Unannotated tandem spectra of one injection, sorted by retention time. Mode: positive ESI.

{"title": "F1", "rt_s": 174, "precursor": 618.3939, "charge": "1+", "mass_to_charge": [132.1019, 319.1103, 375.1714, 431.2340, 487.2964], "rel_int": [100, 3, 53, 33, 7]}

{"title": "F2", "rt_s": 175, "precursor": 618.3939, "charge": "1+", "mass_to_charge": [132.0458, 171.1522, 177.0907, 212.2414, 248.1946, 277.2444, 278.2260, 279.1512, 292.1396, 307.1310, 337.2495, 342.3264, 351.7415, 431.3442, 447.1065, 461.9034, 487.3266, 490.7691, 495.0928, 505.1081, 531.4796, 534.2148, 535.9036, 562.4030, 565.4275, 573.3786, 574.5018, 583.2217, 600.2667, 601.2786], "rel_int": [11, 5, 15, 16, 12, 16, 10, 20, 9, 14, 21, 6, 14, 21, 6, 8, 98, 21, 14, 8, 17, 11, 12, 29, 8, 77, 13, 9, 100, 35]}

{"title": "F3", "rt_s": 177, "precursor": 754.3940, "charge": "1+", "mass_to_charge": [205.1663, 268.2159, 324.2122, 341.1944, 362.1410, 393.3768, 394.4413, 431.2935, 482.6780, 492.3063, 497.3848, 528.2051, 564.7261, 613.6360, 632.5670, 643.3461, 655.4408, 661.5999, 663.3875, 669.1046, 675.1226, 680.9291, 690.7028, 691.4004, 693.6967, 703.6068, 708.8862, 709.6903, 717.7759, 722.3099, 723.2832, 730.8834, 735.7095, 736.5477, 737.2975, 744.9858], "rel_int": [12, 46, 12, 19, 22, 9, 10, 19, 11, 11, 10, 15, 12, 13, 19, 16, 25, 10, 14, 30, 15, 20, 15, 14, 14, 11, 12, 28, 12, 29, 15, 22, 84, 100, 13, 20]}

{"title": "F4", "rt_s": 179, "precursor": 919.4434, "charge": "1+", "mass_to_charge": [349.0437, 402.3613, 428.4199, 437.4539, 467.3377, 491.4178, 555.5662, 577.8992, 619.5800, 625.2939, 630.8373, 634.6370, 636.4410, 645.5195, 653.4762, 718.3442, 734.6368, 793.6034, 803.7158, 831.0645, 832.6691, 855.7083, 858.4589, 862.7501, 873.7843, 876.6304, 883.3164, 887.3328, 890.0383, 890.9995, 897.9204, 901.2996, 901.9597, 902.7944, 903.9633, 917.5436], "rel_int": [9, 13, 17, 16, 16, 6, 5, 8, 29, 6, 25, 14, 25, 10, 10, 18, 27, 26, 28, 12, 8, 11, 22, 24, 17, 15, 23, 32, 14, 10, 18, 100, 32, 7, 11, 30]}

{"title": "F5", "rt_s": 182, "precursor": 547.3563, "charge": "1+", "mass_to_charge": [167.1769, 177.1143, 273.1943, 281.2726, 295.0861, 339.3625, 341.1572, 347.1425, 351.0355, 353.2444, 368.1967, 374.3176, 388.0544, 398.1288, 431.4335, 441.3066, 444.4531, 451.3672, 458.2903, 467.3181, 472.2288, 484.4013, 487.4343, 488.3114, 502.2173, 503.4420, 504.2245, 505.2824, 512.3920, 519.3242, 525.9968, 527.7082, 529.4508, 530.4167, 531.1981, 535.7859], "rel_int": [4, 9, 5, 5, 39, 5, 25, 11, 4, 6, 4, 5, 4, 9, 4, 5, 6, 5, 7, 6, 12, 10, 96, 6, 8, 10, 5, 12, 7, 23, 5, 12, 100, 27, 7, 8]}

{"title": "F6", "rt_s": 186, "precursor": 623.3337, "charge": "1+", "mass_to_charge": [136.9542, 261.1890, 301.2908, 335.0981, 402.4813, 417.2288, 431.2107, 451.2813, 453.0923, 455.3583, 456.2731, 482.1923, 487.2534, 510.2495, 511.1716, 528.3423, 529.3379, 530.2203, 550.3344, 557.6547, 559.4700, 560.4344, 563.2687, 565.7592, 570.2557, 579.3046, 587.4260, 588.3979, 591.1682, 598.2043, 604.5471, 605.4836, 606.3816, 607.1590, 614.1113, 614.8701], "rel_int": [100, 2, 2, 2, 9, 3, 15, 2, 3, 3, 2, 3, 93, 3, 5, 2, 2, 2, 2, 7, 2, 4, 5, 11, 5, 2, 3, 17, 3, 2, 9, 46, 20, 2, 45, 16]}

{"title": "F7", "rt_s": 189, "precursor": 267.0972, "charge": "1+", "mass_to_charge": [98.9842, 128.9535, 148.9974, 179.0698, 179.1042, 201.1072, 209.0778, 223.9783, 224.9784], "rel_int": [8, 2, 2, 2, 2, 1, 4, 1, 100]}

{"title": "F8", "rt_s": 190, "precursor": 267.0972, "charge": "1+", "mass_to_charge": [91.1178, 121.0014, 123.0988, 135.0045, 137.1340, 147.1304, 152.1598, 155.0646, 161.0945, 167.1340, 171.1540, 177.1020, 180.9263, 185.0054, 193.1898, 194.9155, 197.0576, 199.0977, 206.1207, 207.1046, 208.9954, 210.9679, 220.9703, 224.0502, 231.2700, 235.1286, 239.1078, 249.1352, 250.0981, 252.9414], "rel_int": [3, 5, 7, 7, 25, 12, 14, 10, 11, 21, 3, 7, 12, 13, 5, 7, 3, 12, 7, 11, 86, 23, 3, 16, 10, 14, 19, 100, 19, 11]}

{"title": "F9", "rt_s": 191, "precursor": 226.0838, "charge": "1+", "mass_to_charge": [139.9114, 160.0345, 194.0684, 199.9843, 208.2325], "rel_int": [8, 15, 100, 5, 31]}

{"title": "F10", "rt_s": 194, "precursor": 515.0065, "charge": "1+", "mass_to_charge": [104.9923, 186.9951, 226.9878, 268.9981], "rel_int": [34, 100, 1, 50]}

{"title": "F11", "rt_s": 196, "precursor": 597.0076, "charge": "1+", "mass_to_charge": [432.9719, 449.0762, 514.9965, 531.2426, 539.0134, 553.1023, 559.2206, 565.3226, 566.0233, 568.1477, 574.8790], "rel_int": [48, 3, 100, 3, 6, 25, 2, 1, 1, 2, 5]}

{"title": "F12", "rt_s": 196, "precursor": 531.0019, "mass_to_charge": [93.0863, 104.9922, 116.8979, 118.9182, 128.9536, 144.9846, 186.9951, 203.8032, 226.9876, 268.9985, 275.8125, 284.9701, 308.9923, 330.3780, 359.7505, 366.1663, 435.8645], "rel_int": [2, 8, 2, 2, 5, 10, 13, 2, 100, 26, 2, 3, 4, 2, 2, 2, 2]}

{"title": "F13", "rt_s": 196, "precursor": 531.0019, "mass_to_charge": [367.0974, 382.9927, 448.9757, 472.9713, 487.0079, 493.5820, 509.6542, 513.5320, 514.9319], "rel_int": [1, 1, 6, 23, 100, 1, 1, 1, 1]}

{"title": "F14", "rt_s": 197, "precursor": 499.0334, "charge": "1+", "mass_to_charge": [268.9808, 334.2636, 334.9931, 351.0402, 362.1066, 366.1039, 379.1932, 414.8391, 417.0312, 424.2771, 433.0758, 441.1422, 455.0079, 461.1729, 467.0059, 476.9540, 481.3015, 487.7948, 493.1799], "rel_int": [4, 1, 13, 9, 1, 2, 1, 2, 100, 1, 8, 3, 13, 3, 2, 6, 2, 1, 1]}

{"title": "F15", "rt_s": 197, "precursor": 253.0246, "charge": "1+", "mass_to_charge": [90.0953, 104.9924, 105.9720, 111.8786, 128.9537, 135.9456, 149.0740, 149.9470, 153.9567, 155.9140, 165.9920, 171.0216, 186.2199, 186.9956, 195.9666, 213.0212, 222.0740, 231.7970], "rel_int": [1, 100, 1, 1, 2, 2, 1, 1, 1, 1, 2, 20, 1, 3, 4, 4, 1, 1]}

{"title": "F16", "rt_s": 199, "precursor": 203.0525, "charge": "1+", "mass_to_charge": [103.9224, 116.0361, 128.0122, 129.0334, 142.9574, 144.1048, 150.0023, 156.9721, 159.1006, 161.9610, 165.1905, 171.0145, 175.1200, 185.1768, 186.0759], "rel_int": [9, 42, 5, 18, 67, 11, 13, 23, 10, 24, 10, 39, 19, 100, 7]}

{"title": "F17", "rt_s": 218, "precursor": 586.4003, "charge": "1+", "mass_to_charge": [210.0347, 211.0477, 382.1704, 385.1849, 398.2115, 399.1818, 400.0554, 420.2739, 421.0501, 421.9485, 431.2628, 436.2437, 437.1084, 439.0692, 451.2860, 455.3840, 456.1282, 473.2624, 482.1425, 487.2718, 488.0265, 501.2885, 521.0636, 528.2420, 535.1819, 539.7984, 541.1061, 542.1438, 543.1568, 554.4012, 558.9886, 562.7406, 567.3863, 568.2059, 569.2448, 577.6910], "rel_int": [9, 4, 4, 4, 6, 6, 4, 5, 16, 4, 10, 4, 3, 8, 3, 8, 3, 4, 4, 100, 5, 5, 4, 9, 4, 3, 4, 4, 5, 5, 5, 3, 4, 17, 19, 5]}

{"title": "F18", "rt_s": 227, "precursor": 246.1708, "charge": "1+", "mass_to_charge": [85.0472, 111.0620, 115.0279, 123.0906, 127.1175, 130.0719, 147.1523, 155.1282, 169.0837, 175.1928, 184.2266, 187.0418, 214.1752, 218.0990, 228.1862, 229.2346, 230.1656], "rel_int": [15, 1, 1, 2, 2, 3, 1, 1, 1, 2, 1, 100, 24, 3, 14, 12, 3]}

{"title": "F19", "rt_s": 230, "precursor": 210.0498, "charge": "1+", "mass_to_charge": [96.1096, 110.1105, 124.0811, 128.1633, 135.9500, 140.0536, 146.0255, 149.0769, 150.0597, 150.9997, 153.0002, 153.9485, 164.1526, 167.0931, 178.1036, 182.0555, 192.1378, 193.0170], "rel_int": [6, 13, 6, 9, 15, 16, 4, 17, 11, 19, 6, 4, 12, 6, 12, 50, 100, 66]}

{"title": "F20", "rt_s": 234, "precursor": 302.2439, "mass_to_charge": [84.9673, 93.0588, 118.1092, 122.0438, 145.0155, 153.1178, 162.1622, 168.0281, 170.1072, 178.9544, 185.1811, 190.0945, 202.1018, 205.1820, 214.0331, 215.1481, 221.1014, 226.1631, 227.0708, 239.2191, 242.9602, 244.1125, 252.1094, 254.1787, 255.2590, 256.1998, 258.0360, 260.2679, 261.1215, 266.2281, 267.0921, 270.2207, 271.1780, 274.1406, 284.2424, 285.2105], "rel_int": [4, 8, 4, 12, 6, 7, 4, 14, 10, 9, 12, 5, 7, 9, 10, 5, 12, 8, 23, 22, 16, 9, 6, 9, 7, 10, 13, 7, 7, 6, 18, 39, 9, 7, 100, 73]}

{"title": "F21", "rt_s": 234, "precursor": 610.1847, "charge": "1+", "mass_to_charge": [124.0216, 149.0445, 167.0540, 210.0492, 221.0840, 225.0418, 228.1125, 239.0947, 267.0001, 281.0505, 285.0092, 288.0459, 299.0612, 344.9766, 355.0695, 400.9836, 415.0350, 418.9945, 489.0482], "rel_int": [1, 17, 2, 3, 28, 2, 1, 13, 2, 14, 28, 1, 17, 4, 100, 9, 8, 6, 1]}

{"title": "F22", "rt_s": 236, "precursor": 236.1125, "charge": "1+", "mass_to_charge": [138.1277, 159.0650, 171.8694, 189.8810, 212.8958, 222.8946], "rel_int": [100, 42, 3, 2, 3, 2]}

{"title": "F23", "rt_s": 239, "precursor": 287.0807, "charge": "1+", "mass_to_charge": [85.1016, 139.0327, 154.0685, 164.9495, 176.0180, 176.9792, 182.9656, 184.2155, 187.0608, 194.9942, 195.9883, 198.1172, 199.1544, 201.0243, 204.8018, 209.1753, 217.1761, 221.2336, 223.0666, 225.0327, 226.9664, 228.1082, 229.0787, 231.1268, 241.1412, 242.1699, 243.1089, 251.2456, 255.1009, 257.1650, 269.1563], "rel_int": [1, 1, 3, 1, 1, 100, 1, 6, 4, 2, 13, 1, 4, 1, 1, 1, 1, 1, 1, 3, 77, 6, 3, 4, 3, 5, 14, 3, 46, 8, 33]}

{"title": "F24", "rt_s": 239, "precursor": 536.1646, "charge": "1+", "mass_to_charge": [129.8476, 149.0447, 167.0553, 176.0653, 210.0499, 215.1339, 221.0844, 223.0632, 225.0418, 239.0953, 246.0420, 247.0371, 262.0276, 281.0509, 299.0613, 326.9677, 328.8599, 330.3334, 341.0175, 344.9764, 359.0281, 382.2621, 389.3769, 415.0362, 491.2599, 503.1111, 503.8750], "rel_int": [1, 62, 13, 1, 5, 1, 11, 11, 4, 4, 1, 1, 1, 84, 100, 5, 1, 2, 10, 22, 17, 1, 1, 47, 1, 2, 1]}

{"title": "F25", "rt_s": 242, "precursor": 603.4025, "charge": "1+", "mass_to_charge": [357.1022, 379.4233, 389.1412, 401.0173, 428.2582, 435.1288, 437.1740, 437.9884, 439.9791, 472.0015, 472.9695, 474.9789, 483.5051, 485.1783, 505.1062, 513.1610, 516.2963, 518.0794, 519.1263, 520.5282, 522.3340, 528.0663, 529.4882, 543.2605, 544.3322, 545.3209, 546.2322, 557.2256, 559.1331, 560.0861, 567.0859, 573.2720, 576.9844, 585.2285, 586.1664, 594.4541], "rel_int": [2, 3, 2, 2, 2, 3, 2, 5, 2, 3, 3, 2, 3, 3, 2, 2, 2, 10, 6, 3, 2, 2, 2, 3, 2, 100, 3, 5, 6, 3, 3, 4, 2, 19, 8, 4]}

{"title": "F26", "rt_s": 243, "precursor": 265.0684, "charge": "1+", "mass_to_charge": [101.0951, 102.1068, 123.0838, 127.1349, 131.0845, 133.0527, 135.0737, 137.0478, 139.0055, 141.1490, 149.1306, 151.1887, 155.1757, 163.1738, 169.2208, 173.1413, 175.0994, 177.1744, 183.0407, 187.1831, 189.1955, 193.1853, 195.0995, 201.1872, 205.0645, 206.1532, 207.0893, 209.0974, 219.1124, 221.2060, 223.1371, 229.2053, 235.0886, 238.0499, 247.1479, 248.1126], "rel_int": [2, 1, 5, 4, 3, 4, 3, 2, 2, 2, 10, 3, 1, 4, 2, 2, 1, 3, 3, 2, 5, 2, 4, 4, 9, 26, 3, 2, 7, 1, 3, 11, 1, 2, 100, 6]}

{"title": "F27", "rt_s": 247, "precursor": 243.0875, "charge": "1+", "mass_to_charge": [109.0953, 121.1633, 126.1294, 127.1215, 129.0340, 132.9797, 135.1810, 141.1458, 144.9793, 146.9920, 151.1982, 154.1194, 155.0162, 156.0165, 157.0871, 159.0981, 160.9926, 163.1532, 169.1994, 171.0677, 173.0614, 181.0441, 183.0242, 193.1594, 197.0734, 198.0798, 199.1056, 207.1408, 211.1806, 225.1564, 226.1831, 229.1173], "rel_int": [8, 3, 7, 14, 8, 4, 10, 13, 4, 4, 6, 24, 38, 4, 4, 6, 10, 3, 29, 5, 21, 4, 4, 2, 31, 41, 80, 33, 17, 88, 100, 4]}

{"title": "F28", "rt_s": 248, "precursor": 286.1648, "mass_to_charge": [154.0581, 168.2073, 170.1134, 177.0511, 186.0807, 198.1128, 200.1198, 215.1785, 224.9630, 227.1626, 230.0886, 242.0836, 243.0334, 244.1128, 251.1217, 252.2590, 254.1095, 268.3207, 269.2137], "rel_int": [19, 3, 1, 1, 2, 12, 2, 1, 2, 9, 1, 100, 1, 2, 2, 3, 1, 15, 17]}

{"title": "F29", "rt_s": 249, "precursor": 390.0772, "mass_to_charge": [113.0636, 128.9435, 185.0851, 200.1828, 210.0989, 226.9896, 240.2041, 249.0220, 255.1858, 257.1400, 263.1702, 271.1953, 272.2592, 274.0566, 275.3206, 277.2206, 279.1176, 280.1364, 283.3438, 288.2316, 289.1012, 307.7900, 312.1190, 318.0488, 325.0446, 326.1933, 327.0167, 332.2052, 346.1040, 347.1649, 352.0612, 354.1405, 358.1968, 372.2997, 373.1913, 373.8053], "rel_int": [9, 14, 18, 15, 8, 13, 8, 11, 9, 11, 9, 8, 21, 10, 9, 12, 8, 14, 9, 18, 16, 31, 13, 9, 8, 9, 32, 25, 47, 15, 11, 27, 33, 80, 100, 9]}

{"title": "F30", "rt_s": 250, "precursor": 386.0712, "mass_to_charge": [96.0806, 100.0367, 128.9535, 134.1086, 136.1122, 138.1277, 176.0651, 180.0185, 189.1671, 210.0500, 249.0632, 256.0869, 256.1753, 324.0341, 344.0219, 347.8811, 368.0621, 386.0710], "rel_int": [1, 1, 2, 1, 1, 35, 1, 1, 1, 1, 1, 1, 1, 1, 1, 1, 1, 100]}

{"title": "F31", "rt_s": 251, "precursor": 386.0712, "mass_to_charge": [129.0047, 138.1320, 199.1520, 223.9972, 227.2527, 239.0717, 242.2029, 249.0366, 255.2086, 256.3023, 263.1420, 267.3190, 269.2595, 270.1359, 283.1818, 286.1115, 287.0664, 297.3191, 298.3513, 301.1312, 306.1904, 317.1678, 323.1474, 326.1598, 327.1717, 328.2990, 340.0316, 341.9282, 351.3885, 354.2715, 354.9706, 358.2987, 359.1862, 367.3845, 368.1896, 369.1979], "rel_int": [10, 14, 6, 6, 12, 9, 8, 9, 10, 14, 7, 8, 15, 6, 11, 7, 10, 10, 7, 61, 8, 9, 7, 14, 10, 17, 12, 53, 35, 22, 10, 7, 9, 76, 100, 76]}

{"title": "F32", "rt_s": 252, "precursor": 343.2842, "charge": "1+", "mass_to_charge": [101.0924, 115.1224, 116.0042, 119.0878, 128.9261, 136.9942, 144.0934, 181.0237, 185.1774, 195.2304, 197.0957, 211.1534, 213.2316, 231.1125, 240.2202, 243.0139, 251.1556, 255.1644, 258.0926, 258.9650, 266.3169, 269.1765, 280.0053, 281.2169, 282.2388, 283.0491, 285.1466, 287.2199, 297.1681, 299.0533, 307.0994, 311.3179, 313.1875, 325.2187, 326.1942, 327.0396], "rel_int": [6, 4, 5, 48, 8, 4, 5, 5, 8, 10, 7, 13, 15, 100, 60, 52, 8, 45, 5, 8, 7, 16, 6, 16, 21, 19, 29, 11, 5, 12, 11, 10, 8, 96, 26, 6]}

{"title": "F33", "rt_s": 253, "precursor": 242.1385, "mass_to_charge": [126.0788, 154.0745, 182.0912, 197.0914, 198.0816, 199.0927, 210.1392, 224.1130, 225.0789], "rel_int": [10, 40, 2, 1, 100, 1, 1, 14, 25]}

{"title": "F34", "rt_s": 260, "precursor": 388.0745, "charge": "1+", "mass_to_charge": [129.0942, 138.1699, 179.0820, 181.0907, 195.0984, 199.1317, 219.9775, 222.9879, 226.9882, 240.1728, 249.0964, 255.1182, 270.1758, 276.1314, 287.1553, 289.1396, 297.8595, 299.1375, 301.1559, 303.0275, 304.1409, 328.1910, 329.3128, 330.1740, 341.3294, 343.2196, 344.1149, 345.8886, 350.3468, 351.3964, 352.1374, 353.2970, 356.2334, 360.2312, 370.1140, 371.1780], "rel_int": [3, 4, 4, 3, 6, 3, 4, 4, 3, 3, 5, 8, 6, 3, 7, 4, 4, 3, 4, 31, 4, 15, 3, 9, 3, 8, 12, 6, 3, 5, 7, 11, 10, 7, 59, 100]}

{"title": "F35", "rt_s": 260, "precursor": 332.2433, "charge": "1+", "mass_to_charge": [102.9681, 118.9394, 128.9534, 145.0489, 153.1275, 159.0017, 164.9214, 191.0381, 199.1328, 213.0733, 213.1484, 248.2003, 255.1568, 273.1700, 274.0396, 275.0439, 290.2475, 292.0508, 292.1413, 332.2420], "rel_int": [3, 2, 8, 12, 6, 2, 4, 2, 3, 4, 17, 14, 5, 4, 23, 3, 72, 8, 2, 100]}

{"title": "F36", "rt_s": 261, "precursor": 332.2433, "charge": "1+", "mass_to_charge": [112.9221, 127.0551, 144.9842, 199.0354, 203.0693, 204.0356, 213.1856, 214.1719, 216.1245, 220.9156, 227.2307, 233.2641, 246.9732, 247.9779, 250.8546, 253.0814, 255.1321, 255.8107, 258.0366, 265.9997, 269.1183, 270.2481, 273.2255, 274.2126, 285.1017, 286.1649, 287.1866, 288.0804, 290.1958, 291.0279, 297.2369, 300.1085, 301.3264, 312.7504, 314.3354, 315.1406], "rel_int": [3, 4, 10, 4, 3, 7, 31, 3, 3, 3, 5, 4, 3, 6, 3, 4, 15, 4, 3, 4, 6, 8, 21, 7, 5, 6, 9, 13, 100, 6, 16, 3, 4, 3, 37, 68]}

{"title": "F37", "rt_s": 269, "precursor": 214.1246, "mass_to_charge": [77.0391, 111.0786, 140.0381, 154.1234, 156.0717, 158.0441, 161.1538, 168.1757, 170.1427, 172.0794, 179.1531, 196.1006, 197.1585], "rel_int": [4, 4, 5, 14, 17, 80, 34, 7, 4, 7, 34, 46, 100]}

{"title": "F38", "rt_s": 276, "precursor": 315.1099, "mass_to_charge": [95.0281, 113.1181, 117.1410, 134.1560, 183.1910, 187.1191, 191.2020, 192.2448, 193.1988, 194.2032, 203.1247, 205.1172, 213.2013, 225.2873, 226.1873, 227.1188, 233.2636, 239.1122, 240.1425, 241.2997, 245.1927, 252.0067, 254.0876, 255.2452, 257.0133, 267.1352, 269.1617, 271.1354, 273.9838, 279.1482, 283.3035, 285.1743, 287.2727, 297.1138, 298.1530, 306.8988], "rel_int": [4, 6, 17, 8, 4, 31, 5, 3, 10, 3, 8, 5, 9, 8, 3, 5, 4, 4, 4, 13, 9, 6, 5, 10, 31, 4, 25, 5, 4, 3, 7, 5, 9, 100, 16, 5]}

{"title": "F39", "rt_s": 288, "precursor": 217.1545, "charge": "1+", "mass_to_charge": [83.0345, 85.0899, 88.0575, 97.0511, 115.0889, 125.1315, 129.0271, 130.1369, 133.0245, 145.0596, 155.1267, 156.1257, 157.1906, 158.0178, 161.1767, 164.1609, 171.1218, 173.0929, 175.1013, 175.9968, 181.1508, 182.1121, 185.1249, 199.1749, 200.1449], "rel_int": [2, 7, 2, 2, 3, 2, 4, 4, 13, 4, 56, 9, 22, 12, 6, 5, 5, 77, 13, 15, 2, 12, 24, 100, 15]}

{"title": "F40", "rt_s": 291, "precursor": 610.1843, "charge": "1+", "mass_to_charge": [147.0226, 147.0656, 149.0448, 167.0555, 221.0841, 225.0429, 239.0948, 266.9995, 281.0505, 285.0093, 299.0616, 307.8298, 339.0350, 344.9757, 355.0698, 356.2689, 373.0800, 400.9836, 415.0362, 418.9950], "rel_int": [1, 1, 14, 4, 26, 1, 12, 4, 12, 28, 15, 1, 2, 4, 100, 1, 2, 10, 10, 5]}

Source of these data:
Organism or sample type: Homo sapiens
Instrument: LTQ Orbitrap Velos
Preparation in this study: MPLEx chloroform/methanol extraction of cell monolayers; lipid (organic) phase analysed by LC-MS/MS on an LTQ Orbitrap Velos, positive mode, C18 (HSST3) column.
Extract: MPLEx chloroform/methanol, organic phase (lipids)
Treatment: pandemic H1N1 influenza virus (Cal04)
Strain: Calu-3
Method: lipidomics LC-MS/MS, positive mode, C18 column, LTQ Orbitrap Velos
Material: cultured lung cells, lipid extract
Time: 0 h
Project: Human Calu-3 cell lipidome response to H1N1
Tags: omics, lipidomics, H7N9
